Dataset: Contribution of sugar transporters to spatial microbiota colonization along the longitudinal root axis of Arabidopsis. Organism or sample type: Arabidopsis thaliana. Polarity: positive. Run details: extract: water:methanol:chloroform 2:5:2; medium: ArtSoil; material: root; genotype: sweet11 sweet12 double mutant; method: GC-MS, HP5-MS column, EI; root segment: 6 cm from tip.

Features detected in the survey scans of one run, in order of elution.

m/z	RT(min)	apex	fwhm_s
98.0	21.11	3.6e3	2
159.0	21.11	3.5e3	2
132.0	21.11	2.8e3	2
143.0	21.11	2.7e3	2
84.0	21.11	2.5e3	2
109.0	21.11	2.5e3	2
123.0	21.11	2.5e3	2
82.0	21.11	2.1e3	2
173.0	21.11	1.7e3	2
228.1	21.11	1.7e3	2
154.0	21.11	1.5e3	3
170.0	21.11	1.3e3	2
201.1	21.12	1.0e4	2
341.2	21.12	7.6e3	2
129.0	21.12	6.2e3	2
117.0	21.12	6.0e3	2
357.3	21.12	5.0e3	2
83.1	21.12	5.0e3	2
71.1	21.12	4.3e3	2
145.1	21.12	4.3e3	2
95.1	21.12	3.7e3	2
139.1	21.12	2.9e3	2
70.0	21.12	2.8e3	2
246.1	21.12	2.3e3	2
113.0	21.12	2.3e3	2
325.1	21.12	2.2e3	2
215.1	21.12	2.0e3	2
497.4	21.12	1.9e3	1
231.0	21.12	1.8e3	2
171.0	21.12	1.5e3	2
228.0	21.12	1.3e3	2
85.1	21.12	3.8e3	2
112.1	21.12	2.5e3	2
157.0	21.12	2.3e3	2
99.0	21.12	1.9e3	2
125.0	21.12	1.9e3	2
172.0	21.12	1.8e3	2
288.1	21.12	1.8e3	1
185.0	21.12	1.5e3	2
229.1	21.12	2.1e3	2
210.0	21.18	1.7e3	9
117.0	21.19	8.0e3	3
145.0	21.19	6.5e3	2
247.1	21.19	5.8e3	3
98.1	21.19	5.2e3	3
143.0	21.19	4.3e3	2
231.1	21.19	4.2e3	2
70.1	21.19	4.0e3	2
112.1	21.19	3.7e3	3
91.0	21.19	3.4e3	4
215.1	21.19	3.1e3	3
228.1	21.19	3.1e3	2
67.0	21.19	2.7e3	4
170.1	21.19	2.5e3	2
130.1	21.19	2.5e3	4
154.0	21.19	2.1e3	3
138.0	21.19	1.6e3	2
341.2	21.19	9.9e3	3
357.3	21.19	7.8e3	3
131.0	21.19	7.5e3	3
83.1	21.19	7.1e3	3
213.1	21.19	7.0e3	2
97.1	21.19	6.8e3	3
71.1	21.19	6.0e3	3
159.0	21.19	5.4e3	2
95.1	21.19	4.8e3	3
85.1	21.19	4.7e3	3
229.1	21.19	4.1e3	3
169.1	21.19	3.9e3	2
139.1	21.19	3.9e3	2
246.1	21.19	3.9e3	2
172.0	21.19	3.5e3	2
81.0	21.19	3.5e3	3
109.1	21.19	3.2e3	3
113.1	21.19	3.2e3	3
157.0	21.19	3.0e3	3
82.0	21.19	2.7e3	3
171.0	21.19	2.5e3	3
123.0	21.19	2.4e3	3
266.2	21.19	2.4e3	3
497.4	21.19	2.1e3	3
257.0	21.19	1.6e3	3
129.0	21.20	8.6e3	3
247.2	21.20	5.5e3	3
173.0	21.20	3.0e3	3
84.0	21.20	2.9e3	3
325.2	21.20	2.4e3	3
356.2	21.20	1.5e3	3
146.0	21.20	1.5e3	3
121.0	21.20	1.3e3	4
137.0	21.20	1.7e3	3
230.1	21.20	1.5e3	3
126.0	21.20	2.2e3	7
125.1	21.20	2.0e3	4
116.0	21.20	1.6e3	3
132.0	21.21	4.4e3	3
99.0	21.21	3.3e3	3
72.0	21.21	1.9e3	4
167.0	21.21	1.4e3	3
111.1	21.21	8.5e3	3
185.1	21.21	6.8e3	2
268.2	21.21	4.7e3	3
110.0	21.21	1.7e3	3
150.0	21.21	1.5e3	5
156.0	21.21	3.7e3	3
324.2	21.21	2.7e3	2
414.3	21.21	2.3e3	2
395.3	21.21	2.0e3	3
141.0	21.22	1.6e3	4
332.1	21.34	2.1e3	3
206.0	21.35	1.3e3	2
156.0	21.36	1.3e3	10
173.0	21.40	2.2e3	2
89.0	21.40	1.4e3	25
263.0	21.40	1.3e3	2
103.0	21.40	6.2e3	2
179.0	21.40	5.7e3	2
137.0	21.40	3.7e3	2
361.1	21.40	3.0e3	3
233.0	21.40	2.7e3	2
243.0	21.40	2.2e3	3
159.0	21.40	2.1e3	2
157.0	21.40	2.0e3	3
203.0	21.40	1.9e3	3
231.0	21.40	1.8e3	2
129.0	21.40	6.2e3	3
119.0	21.40	4.2e3	2
189.0	21.40	3.5e3	2
319.1	21.40	2.9e3	2
305.1	21.40	1.7e3	2
139.0	21.40	1.6e3	2
220.0	21.40	1.5e3	2
229.0	21.40	1.5e3	2
138.0	21.40	1.5e3	2
271.0	21.40	1.3e3	9
342.0	21.46	3.8e3	2
339.0	21.46	1.6e3	2
341.0	21.46	8.7e3	2
267.0	21.46	6.1e3	2
415.0	21.46	3.7e3	2
401.0	21.46	3.3e3	2
343.0	21.46	2.8e3	3
505.1	21.46	2.7e3	2
324.9	21.46	2.5e3	3
279.0	21.46	2.1e3	2
145.0	21.46	1.6e3	3
403.0	21.46	1.5e3	3
430.1	21.47	1.0e4	2
503.1	21.47	8.2e3	2
431.1	21.47	6.0e3	2
399.0	21.47	1.5e3	2
474.9	21.47	1.4e3	1
369.1	21.47	5.8e3	2
146.0	21.47	1.3e3	3
267.9	21.47	1.9e3	3
297.1	21.60	3.4e3	2
93.0	21.60	1.7e3	3
132.0	21.60	1.6e3	5
362.1	21.60	1.4e3	3
239.1	21.61	4.5e3	2
137.0	21.61	3.6e3	2
159.0	21.61	2.4e3	2
257.0	21.61	1.7e3	3
139.0	21.61	1.4e3	3
173.0	21.61	1.3e3	3
357.1	21.61	4.3e3	2
189.0	21.61	3.6e3	3
105.0	21.61	3.2e3	2
361.2	21.61	3.2e3	3
169.0	21.61	2.8e3	3
203.0	21.61	2.0e3	3
109.0	21.61	1.7e3	11
138.0	21.61	1.5e3	2
115.9	21.61	1.5e3	4
220.0	21.61	1.4e3	3
229.0	21.61	1.4e3	3
103.0	21.61	6.4e3	4
219.1	21.61	3.9e3	3
271.0	21.61	2.0e3	3
145.0	21.61	1.5e3	3
218.1	21.62	8.2e3	3
197.0	21.62	2.9e3	2
143.0	21.62	2.4e3	3
231.0	21.62	2.4e3	3
243.0	21.62	2.3e3	3
306.0	21.62	1.4e3	3
171.0	21.62	1.3e3	2
129.0	21.62	8.9e3	3
233.0	21.62	2.3e3	3
157.0	21.62	2.0e3	4
259.0	21.62	1.7e3	2
320.1	21.62	1.4e3	3
319.1	21.62	3.8e3	3
305.1	21.62	3.7e3	3
289.1	21.62	3.5e3	2
230.1	21.62	3.1e3	2
293.1	21.62	1.8e3	2
291.1	21.62	1.6e3	2
190.0	21.62	1.4e3	3
433.2	21.63	3.5e3	2
